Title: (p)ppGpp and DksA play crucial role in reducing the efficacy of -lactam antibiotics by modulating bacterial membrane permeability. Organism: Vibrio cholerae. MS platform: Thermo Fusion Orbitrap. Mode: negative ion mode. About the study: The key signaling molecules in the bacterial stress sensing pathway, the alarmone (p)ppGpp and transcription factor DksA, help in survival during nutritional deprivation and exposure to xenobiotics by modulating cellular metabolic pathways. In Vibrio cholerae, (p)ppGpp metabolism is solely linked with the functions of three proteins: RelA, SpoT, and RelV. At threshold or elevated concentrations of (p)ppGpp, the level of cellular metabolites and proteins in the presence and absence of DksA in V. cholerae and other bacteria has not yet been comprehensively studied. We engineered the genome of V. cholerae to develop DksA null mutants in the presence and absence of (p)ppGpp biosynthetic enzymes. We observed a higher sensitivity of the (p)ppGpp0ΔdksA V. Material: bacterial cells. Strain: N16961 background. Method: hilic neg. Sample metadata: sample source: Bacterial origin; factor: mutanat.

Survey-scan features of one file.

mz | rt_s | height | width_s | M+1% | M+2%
414.9720 | 154 | 5.1e3 | 11 | - | -
151.0260 | 156 | 2.3e4 | 9 | - | -
153.0305 | 156 | 1.1e4 | 32 | - | -
406.0823 | 156 | 7.5e3 | 12 | - | -
328.0789 | 156 | 6.7e3 | 14 | - | -
432.7589 | 156 | 6.6e3 | 12 | - | -
209.8535 | 156 | 5.4e3 | 14 | - | -
421.9585 | 157 | 4.0e4 | 11 | 16 | 74
118.9306 | 157 | 2.8e4 | 25 | - | -
417.0569 | 157 | 2.7e4 | 14 | - | -
358.0547 | 157 | 2.5e4 | 7 | - | -
91.0035 | 157 | 2.3e4 | 18 | - | -
497.8883 | 157 | 2.2e4 | 11 | - | -
384.0027 | 157 | 1.3e4 | 9 | - | -
490.9895 | 157 | 1.2e4 | 14 | - | -
571.8210 | 157 | 1.1e4 | 12 | - | -
434.9351 | 157 | 1.0e4 | 18 | - | -
405.9846 | 157 | 9.0e3 | 12 | - | -
194.9869 | 157 | 8.9e3 | 21 | - | -
569.8239 | 157 | 8.7e3 | 14 | - | -
541.1903 | 157 | 8.3e3 | 9 | - | -
592.0955 | 157 | 8.3e3 | 7 | - | -
481.9142 | 157 | 6.9e3 | 9 | - | -
436.1098 | 157 | 6.8e3 | 7 | - | -
647.7510 | 157 | 6.8e3 | 9 | - | -
316.9699 | 157 | 6.6e3 | 12 | - | -
492.9870 | 157 | 6.6e3 | 7 | - | -
234.1582 | 157 | 5.9e3 | 18 | - | -
294.9228 | 157 | 5.7e3 | 9 | - | -
126.0170 | 157 | 5.3e3 | 20 | - | -
133.0141 | 159 | 5.4e4 | 20 | - | -
309.0258 | 159 | 5.0e4 | 18 | - | -
218.9927 | 159 | 4.8e4 | 18 | - | -
128.9594 | 159 | 4.6e4 | 25 | - | -
210.9608 | 159 | 3.9e4 | 28 | - | -
316.1880 | 159 | 3.2e4 | 12 | - | -
244.0596 | 159 | 3.0e4 | 30 | - | -
372.0704 | 159 | 2.8e4 | 11 | - | -
192.9899 | 159 | 2.3e4 | 25 | - | -
495.8910 | 159 | 2.2e4 | 9 | - | -
332.0519 | 159 | 2.2e4 | 9 | - | -
448.0879 | 159 | 1.7e4 | 7 | - | -
347.0733 | 159 | 1.6e4 | 18 | - | -
487.1319 | 159 | 1.6e4 | 18 | - | -
202.0723 | 159 | 1.4e4 | 12 | - | -
292.9255 | 159 | 1.2e4 | 16 | - | -
203.0187 | 159 | 1.2e4 | 14 | - | -
400.9563 | 159 | 1.1e4 | 18 | - | -
499.8858 | 159 | 8.2e3 | 11 | - | -
407.9815 | 159 | 8.1e3 | 11 | - | -
385.9998 | 159 | 8.0e3 | 12 | - | -
301.0209 | 159 | 7.9e3 | 20 | - | -
479.9172 | 159 | 6.8e3 | 7 | - | -
235.9829 | 159 | 6.1e3 | 9 | - | -
341.0394 | 161 | 5.1e4 | 28 | - | -
103.0035 | 161 | 4.5e4 | 25 | - | -
405.0788 | 161 | 4.1e4 | 21 | - | -
152.0352 | 161 | 4.0e4 | 190 | - | -
233.0084 | 161 | 3.3e4 | 30 | - | -
110.0246 | 161 | 3.3e4 | 32 | - | -
493.2041 | 161 | 2.7e4 | 9 | - | -
377.0840 | 161 | 2.4e4 | 14 | - | -
224.0677 | 161 | 1.6e4 | 7 | - | -
211.0824 | 161 | 1.6e4 | 28 | - | -
144.9732 | 161 | 1.4e4 | 28 | - | -
326.2087 | 161 | 1.4e4 | 16 | - | -
217.0344 | 161 | 1.2e4 | 27 | - | -
140.0352 | 161 | 1.1e4 | 34 | - | -
199.0378 | 163 | 5.6e4 | 11 | - | -
256.0772 | 163 | 4.1e4 | 9 | - | -
88.0402 | 163 | 3.2e4 | 9 | - | -
193.0353 | 163 | 2.4e4 | 7 | - | -
292.0361 | 163 | 1.9e4 | 5 | - | -
302.1723 | 164 | 6.0e4 | 9 | - | -
343.1988 | 164 | 5.7e4 | 9 | - | -
397.0654 | 164 | 4.5e4 | 7 | - | -
74.0246 | 164 | 4.4e4 | 9 | - | -
357.2145 | 164 | 3.6e4 | 12 | - | -
272.1618 | 164 | 3.6e4 | 9 | - | -
388.0999 | 164 | 3.2e4 | 9 | - | -
103.0399 | 164 | 2.9e4 | 9 | - | -
444.2465 | 164 | 2.8e4 | 7 | - | -
102.0195 | 164 | 2.4e4 | 9 | - | -
432.1625 | 164 | 2.2e4 | 7 | - | -
387.2251 | 164 | 2.1e4 | 7 | - | -
264.0739 | 164 | 2.1e4 | 9 | - | -
146.0821 | 164 | 1.7e4 | 7 | - | -
437.1052 | 164 | 1.5e4 | 9 | - | -
250.9731 | 164 | 1.4e4 | 11 | - | -
362.1722 | 164 | 1.2e4 | 5 | - | -
82.0296 | 164 | 8.1e3 | 16 | - | -
359.1938 | 166 | 5.8e4 | 7 | - | -
147.0298 | 166 | 4.7e4 | 7 | - | -
318.1672 | 166 | 4.4e4 | 7 | - | -
146.9934 | 166 | 4.3e4 | 7 | - | -
192.0336 | 166 | 4.1e4 | 9 | - | -
142.0508 | 166 | 4.0e4 | 11 | - | -
154.9655 | 166 | 3.7e4 | 7 | - | -
298.1774 | 166 | 3.6e4 | 9 | - | -
328.1880 | 166 | 3.6e4 | 9 | - | -
126.0194 | 166 | 3.5e4 | 9 | - | -
304.1516 | 166 | 3.3e4 | 9 | - | -
329.1832 | 166 | 3.2e4 | 9 | - | -
492.2135 | 166 | 3.0e4 | 7 | - | -
226.0124 | 166 | 2.9e4 | 7 | - | -
392.1829 | 166 | 2.9e4 | 11 | - | -
324.1336 | 166 | 2.8e4 | 9 | - | -
332.1829 | 166 | 2.7e4 | 7 | - | -
229.0830 | 166 | 2.7e4 | 7 | - | -
327.0948 | 166 | 2.5e4 | 7 | - | -
171.0661 | 166 | 2.4e4 | 12 | - | -
301.1518 | 166 | 2.4e4 | 9 | - | -
312.1931 | 166 | 2.3e4 | 7 | - | -
232.1192 | 166 | 2.3e4 | 7 | - | -
314.1724 | 166 | 2.3e4 | 11 | - | -
301.1407 | 166 | 2.3e4 | 7 | - | -
127.0400 | 166 | 2.1e4 | 12 | - | -
565.2628 | 166 | 2.1e4 | 7 | - | -
203.9649 | 166 | 2.0e4 | 7 | - | -
143.0349 | 166 | 2.0e4 | 11 | - | -
228.0515 | 166 | 1.9e4 | 9 | - | -
246.0443 | 166 | 1.8e4 | 7 | - | -
173.0455 | 166 | 1.8e4 | 11 | - | -
156.0665 | 166 | 1.8e4 | 11 | - | -
155.0349 | 166 | 1.7e4 | 14 | - | -
232.0286 | 166 | 1.7e4 | 7 | - | -
199.0249 | 166 | 1.7e4 | 9 | - | -
430.2309 | 166 | 1.7e4 | 7 | - | -
414.2360 | 166 | 1.7e4 | 7 | - | -
395.1321 | 166 | 1.7e4 | 7 | - | -
199.0724 | 166 | 1.7e4 | 7 | - | -
99.0450 | 166 | 1.6e4 | 12 | - | -
100.0402 | 166 | 1.6e4 | 9 | - | -
164.0119 | 166 | 1.5e4 | 7 | - | -
332.1615 | 166 | 1.5e4 | 7 | - | -
515.2833 | 166 | 1.5e4 | 7 | - | -
457.2670 | 166 | 1.5e4 | 7 | - | -
278.1149 | 166 | 1.5e4 | 7 | - | -
221.0932 | 166 | 1.4e4 | 7 | - | -
197.0455 | 166 | 1.4e4 | 11 | - | -
221.0456 | 166 | 1.4e4 | 7 | - | -
116.0716 | 166 | 1.3e4 | 16 | - | -
130.0508 | 166 | 1.3e4 | 20 | - | -
185.9939 | 166 | 1.3e4 | 7 | - | -
179.0197 | 166 | 1.2e4 | 11 | - | -
423.2615 | 166 | 1.2e4 | 7 | - | -
443.2511 | 166 | 1.2e4 | 7 | - | -
135.0503 | 166 | 1.2e4 | 12 | - | -
205.0718 | 166 | 8.5e3 | 9 | - | -
112.0402 | 166 | 7.8e3 | 44 | - | -
127.0763 | 166 | 6.9e3 | 184 | - | -
113.0242 | 168 | 5.2e4 | 37 | - | -
345.1781 | 168 | 5.0e4 | 12 | - | -
185.0567 | 168 | 5.0e4 | 9 | - | -
173.0567 | 168 | 4.7e4 | 12 | - | -
315.1676 | 168 | 4.2e4 | 12 | - | -
163.0400 | 168 | 3.9e4 | 9 | - | -
372.2141 | 168 | 3.6e4 | 11 | - | -
172.0614 | 168 | 3.6e4 | 11 | - | -
243.0278 | 168 | 2.5e4 | 12 | - | -
165.0321 | 168 | 2.4e4 | 11 | - | -
191.0561 | 168 | 2.2e4 | 12 | - | -
246.0985 | 168 | 2.0e4 | 7 | - | -
173.0931 | 168 | 1.9e4 | 9 | - | -
207.0511 | 168 | 1.9e4 | 16 | - | -
72.9929 | 168 | 1.9e4 | 14 | - | -
507.2212 | 168 | 1.8e4 | 7 | - | -
415.2201 | 168 | 1.8e4 | 11 | - | -
284.1618 | 168 | 1.6e4 | 11 | - | -
324.1202 | 168 | 1.5e4 | 7 | - | -
175.0611 | 168 | 1.5e4 | 14 | - | -
199.9693 | 168 | 1.4e4 | 9 | - | -
201.0405 | 168 | 1.4e4 | 11 | - | -
500.2728 | 168 | 1.4e4 | 7 | - | -
181.0506 | 168 | 1.3e4 | 7 | - | -
109.0406 | 168 | 1.3e4 | 112 | - | -
429.2355 | 168 | 1.3e4 | 11 | - | -
114.0195 | 168 | 1.2e4 | 21 | - | -
249.0253 | 168 | 1.1e4 | 7 | - | -
174.0408 | 168 | 9.7e3 | 14 | - | -
189.0404 | 168 | 9.7e3 | 11 | - | -
171.0775 | 168 | 9.7e3 | 9 | - | -
585.3257 | 168 | 9.3e3 | 7 | - | -
163.0611 | 170 | 3.9e4 | 25 | - | -
289.0001 | 170 | 3.1e4 | 9 | - | -
165.0404 | 170 | 2.6e4 | 14 | - | -
331.1625 | 170 | 2.6e4 | 14 | - | -
309.0954 | 170 | 2.4e4 | 11 | - | -
178.9519 | 170 | 2.2e4 | 12 | - | -
152.9862 | 170 | 2.1e4 | 11 | - | -
216.0990 | 170 | 2.1e4 | 7 | - | -
378.1672 | 170 | 1.7e4 | 12 | - | -
194.9969 | 170 | 1.7e4 | 11 | - | -
216.0878 | 170 | 1.4e4 | 20 | - | -
160.9856 | 170 | 1.3e4 | 9 | - | -
372.1164 | 170 | 1.0e4 | 7 | - | -
157.0141 | 170 | 7.4e3 | 14 | - | -
96.9696 | 172 | 5.1e4 | 23 | - | -
344.1829 | 172 | 3.9e4 | 14 | - | -
287.0555 | 172 | 3.5e4 | 11 | - | -
187.0193 | 172 | 3.4e4 | 25 | - | -
329.0852 | 172 | 3.0e4 | 7 | - | -
245.0780 | 172 | 2.8e4 | 18 | - | -
672.3580 | 172 | 2.8e4 | 12 | 41 | -
141.9237 | 172 | 2.8e4 | 145 | - | -
164.0577 | 172 | 2.8e4 | 20 | - | -
288.8927 | 172 | 2.5e4 | 9 | - | -
258.7643 | 172 | 2.5e4 | 7 | - | -
167.0210 | 172 | 2.0e4 | 9 | - | -
219.0987 | 172 | 1.7e4 | 16 | - | -
201.0536 | 172 | 1.6e4 | 16 | - | -
98.9667 | 172 | 1.6e4 | 25 | - | -
283.0518 | 172 | 1.5e4 | 7 | - | -
584.1932 | 172 | 1.5e4 | 9 | - | -
135.0450 | 172 | 1.4e4 | 117 | - | -
216.9078 | 172 | 1.4e4 | 9 | - | -
189.0881 | 172 | 1.2e4 | 14 | - | -
155.0461 | 172 | 1.0e4 | 12 | - | -
289.0524 | 172 | 1.0e4 | 7 | - | -
260.1254 | 172 | 9.8e3 | 14 | - | -
474.2217 | 172 | 9.3e3 | 117 | - | -
372.2757 | 172 | 7.6e3 | 37 | - | -
91.0399 | 172 | 7.2e3 | 14 | - | -
191.0786 | 173 | 5.7e4 | 27 | - | -
203.1037 | 173 | 5.6e4 | 18 | - | -
190.9519 | 173 | 5.6e4 | 9 | - | -
361.1730 | 173 | 5.1e4 | 16 | 18 | -
281.0547 | 173 | 4.8e4 | 9 | - | -
71.0137 | 173 | 4.6e4 | 25 | - | -
196.0728 | 173 | 3.8e4 | 9 | - | -
247.1705 | 173 | 3.8e4 | 197 | - | -
273.0019 | 173 | 3.7e4 | 7 | - | -
195.0510 | 173 | 3.4e4 | 20 | - | -
287.1250 | 173 | 3.2e4 | 11 | - | -
205.1598 | 173 | 2.4e4 | 131 | - | -
411.1078 | 173 | 2.4e4 | 27 | - | -
228.9079 | 173 | 2.3e4 | 9 | - | -
135.9208 | 173 | 2.3e4 | 14 | - | -
182.8345 | 173 | 2.3e4 | 7 | - | -
192.9489 | 173 | 2.1e4 | 9 | - | -
267.1464 | 173 | 1.9e4 | 9 | - | -
375.1311 | 173 | 1.9e4 | 28 | - | -
162.0421 | 173 | 1.9e4 | 11 | - | -
256.7673 | 173 | 1.9e4 | 7 | - | -
174.9779 | 173 | 1.7e4 | 9 | - | -
167.0340 | 173 | 1.7e4 | 9 | - | -
85.0293 | 173 | 1.6e4 | 30 | - | -
154.9751 | 173 | 1.5e4 | 7 | - | -
261.0020 | 173 | 1.4e4 | 7 | - | -
252.9524 | 173 | 1.2e4 | 7 | - | -
182.0570 | 173 | 1.2e4 | 12 | - | -
134.9433 | 173 | 1.2e4 | 11 | - | -
435.2695 | 173 | 1.1e4 | 27 | - | -
255.0889 | 173 | 1.0e4 | 23 | - | -
199.0491 | 173 | 1.0e4 | 25 | - | -
214.9964 | 173 | 9.8e3 | 7 | - | -
689.4962 | 173 | 8.7e3 | 21 | - | -
227.0329 | 173 | 8.7e3 | 14 | - | -
450.2629 | 173 | 7.5e3 | 20 | - | -
114.9339 | 173 | 7.3e3 | 12 | - | -
290.1360 | 173 | 7.3e3 | 12 | - | -
108.0214 | 173 | 5.8e3 | 18 | - | -
223.0824 | 175 | 2.6e4 | 21 | - | -
192.0512 | 175 | 2.0e4 | 18 | - | -
191.1077 | 175 | 1.8e4 | 48 | - | -
111.0329 | 175 | 1.4e4 | 27 | - | -
397.1497 | 175 | 9.5e3 | 14 | - | -
212.0751 | 175 | 9.0e3 | 25 | - | -
185.1546 | 175 | 8.7e3 | 37 | - | -
177.0629 | 175 | 8.6e3 | 12 | - | -
182.9701 | 175 | 7.8e3 | 12 | - | -
114.9801 | 175 | 6.8e3 | 14 | - | -
95.0249 | 175 | 6.6e3 | 160 | - | -
238.9367 | 175 | 6.2e3 | 7 | - | -
391.2968 | 177 | 2.9e4 | 7 | - | -
496.9886 | 177 | 9.3e3 | 11 | - | -
244.9824 | 177 | 7.8e3 | 27 | - | -
117.0035 | 177 | 7.3e3 | 7 | - | -
293.0031 | 177 | 6.4e3 | 44 | - | -
320.1465 | 177 | 4.9e3 | 11 | - | -
385.1003 | 179 | 5.2e4 | 11 | 15 | -
423.0561 | 179 | 3.2e4 | 11 | - | -
242.9855 | 179 | 1.8e4 | 30 | - | -
483.0409 | 179 | 1.7e4 | 12 | - | -
180.0594 | 179 | 8.6e3 | 20 | - | -
751.1218 | 179 | 6.5e3 | 7 | - | -
520.9968 | 179 | 6.2e3 | 9 | - | -
173.0091 | 180 | 3.8e4 | 28 | - | -
267.1275 | 180 | 2.3e4 | 19 | - | -
213.1245 | 180 | 1.4e4 | 21 | - | -
459.0328 | 180 | 1.3e4 | 7 | - | -
279.2331 | 180 | 1.2e4 | 82 | - | -
445.1215 | 180 | 9.0e3 | 12 | - | -
208.0130 | 180 | 6.7e3 | 16 | - | -
157.0366 | 180 | 6.1e3 | 16 | - | -
411.0561 | 180 | 5.9e3 | 12 | - | -
242.2210 | 180 | 5.0e3 | 19 | - | -
877.1681 | 182 | 4.6e4 | 14 | 42 | 40
647.0610 | 182 | 3.6e4 | 48 | - | -
292.0499 | 182 | 2.3e4 | 11 | - | -
574.1314 | 182 | 2.2e4 | 14 | - | -
131.0573 | 182 | 1.8e4 | 27 | - | -
373.1002 | 182 | 1.7e4 | 46 | - | -
839.2123 | 182 | 1.6e4 | 11 | - | -
951.1008 | 182 | 1.0e4 | 43 | - | -
413.0953 | 182 | 8.6e3 | 12 | - | -
271.0937 | 182 | 6.8e3 | 11 | - | -
238.0651 | 182 | 6.7e3 | 21 | - | -
595.1102 | 182 | 6.6e3 | 39 | - | -
207.1391 | 182 | 6.2e3 | 23 | - | -
540.1683 | 182 | 5.7e3 | 7 | - | -
232.0828 | 182 | 5.0e3 | 14 | - | -
803.2358 | 184 | 3.7e4 | 11 | - | -
267.0181 | 184 | 1.7e4 | 25 | - | -
598.1502 | 184 | 1.3e4 | 43 | - | -
513.1495 | 184 | 1.2e4 | 11 | - | -
429.0900 | 184 | 7.7e3 | 16 | - | -
710.0385 | 184 | 7.0e3 | 43 | - | -
447.0538 | 184 | 6.0e3 | 43 | - | -
246.0621 | 184 | 5.9e3 | 12 | - | -
558.1396 | 184 | 5.4e3 | 41 | - | -
645.0639 | 186 | 5.2e4 | 46 | - | -
593.1133 | 186 | 1.9e4 | 46 | - | -
399.1384 | 186 | 1.8e4 | 16 | - | -
267.0332 | 186 | 1.8e4 | 28 | - | -
344.0068 | 186 | 1.5e4 | 50 | - | -
363.1200 | 186 | 1.0e4 | 19 | - | -
96.0089 | 186 | 9.6e3 | 37 | - | -
177.0920 | 186 | 9.5e3 | 174 | - | -
953.1009 | 186 | 9.4e3 | 12 | - | -
435.1524 | 186 | 8.5e3 | 21 | - | -
385.0093 | 186 | 7.0e3 | 32 | - | -
227.0561 | 186 | 7.0e3 | 32 | - | -
93.0344 | 186 | 5.7e3 | 34 | - | -
686.1421 | 186 | 5.4e3 | 18 | - | -
349.0767 | 188 | 4.3e4 | 48 | - | -
463.0278 | 188 | 1.9e4 | 48 | - | -
667.0458 | 188 | 1.2e4 | 44 | - | -
248.1739 | 188 | 8.8e3 | 142 | - | -
265.9198 | 188 | 8.5e3 | 19 | - | -
724.9706 | 188 | 7.6e3 | 30 | - | -
861.1940 | 188 | 6.6e3 | 14 | - | -
935.1260 | 188 | 4.8e3 | 21 | - | -
718.9965 | 189 | 2.1e4 | 34 | - | -
631.0691 | 189 | 1.9e4 | 46 | 29 | 40
426.9649 | 189 | 1.5e4 | 41 | - | -
686.0202 | 189 | 1.0e4 | 28 | - | -
706.9990 | 189 | 8.6e3 | 43 | - | -
650.0437 | 189 | 7.3e3 | 43 | - | -
413.1048 | 189 | 7.0e3 | 19 | - | -
723.9763 | 189 | 5.8e3 | 27 | - | -
352.0512 | 189 | 5.8e3 | 46 | - | -
325.0322 | 191 | 5.1e4 | 50 | - | -
418.9334 | 191 | 1.0e4 | 53 | - | -
408.9937 | 191 | 8.6e3 | 37 | - | -
415.9424 | 191 | 8.2e3 | 27 | - | -
268.2354 | 191 | 8.2e3 | 19 | - | -
794.9267 | 191 | 6.3e3 | 16 | - | -
658.0750 | 191 | 6.2e3 | 12 | - | -
118.0409 | 191 | 4.9e3 | 14 | - | -
241.1809 | 191 | 4.8e3 | 19 | - | -
200.1737 | 191 | 4.7e3 | 37 | - | -
376.9829 | 193 | 5.9e4 | 53 | 13 | 72
450.9155 | 193 | 3.2e4 | 32 | - | -
452.9127 | 193 | 3.1e4 | 32 | - | -
304.0476 | 193 | 2.7e4 | 48 | - | -
488.8713 | 193 | 2.5e4 | 25 | - | -
400.9620 | 193 | 1.7e4 | 27 | - | -
267.1149 | 193 | 1.6e4 | 19 | - | -
454.9100 | 193 | 1.5e4 | 25 | - | -
564.8012 | 193 | 1.4e4 | 21 | - | -
756.9523 | 193 | 1.3e4 | 32 | 44 | -
526.8452 | 193 | 1.2e4 | 19 | - | -
258.7645 | 193 | 1.1e4 | 19 | - | -
365.2465 | 193 | 9.6e3 | 19 | - | -
648.0641 | 193 | 9.2e3 | 44 | - | -
472.8975 | 193 | 8.2e3 | 23 | - | -
260.7619 | 193 | 7.8e3 | 23 | - | -
334.6942 | 193 | 7.1e3 | 11 | - | -
256.7675 | 193 | 7.0e3 | 19 | - | -
332.6970 | 193 | 7.0e3 | 18 | - | -
669.0428 | 193 | 6.9e3 | 43 | - | -
137.9178 | 193 | 6.0e3 | 19 | - | -
638.7341 | 193 | 5.9e3 | 16 | - | -
140.9860 | 193 | 5.4e3 | 34 | - | -
720.4899 | 193 | 4.7e3 | 18 | - | -
477.9345 | 193 | 4.7e3 | 21 | - | -
758.9494 | 195 | 1.9e4 | 27 | - | -
398.9648 | 195 | 1.9e4 | 34 | - | -
327.0293 | 195 | 1.6e4 | 50 | - | -
433.0381 | 195 | 1.1e4 | 41 | - | -
796.9053 | 195 | 1.1e4 | 27 | - | -
646.0674 | 195 | 1.1e4 | 46 | - | -
380.9774 | 195 | 1.0e4 | 48 | - | -
562.8038 | 195 | 9.0e3 | 16 | - | -
345.0014 | 195 | 7.7e3 | 48 | - | -
548.8271 | 195 | 7.5e3 | 19 | - | -
566.7982 | 195 | 7.5e3 | 19 | - | -
184.9858 | 195 | 6.8e3 | 69 | - | -
434.9416 | 195 | 5.8e3 | 37 | - | -
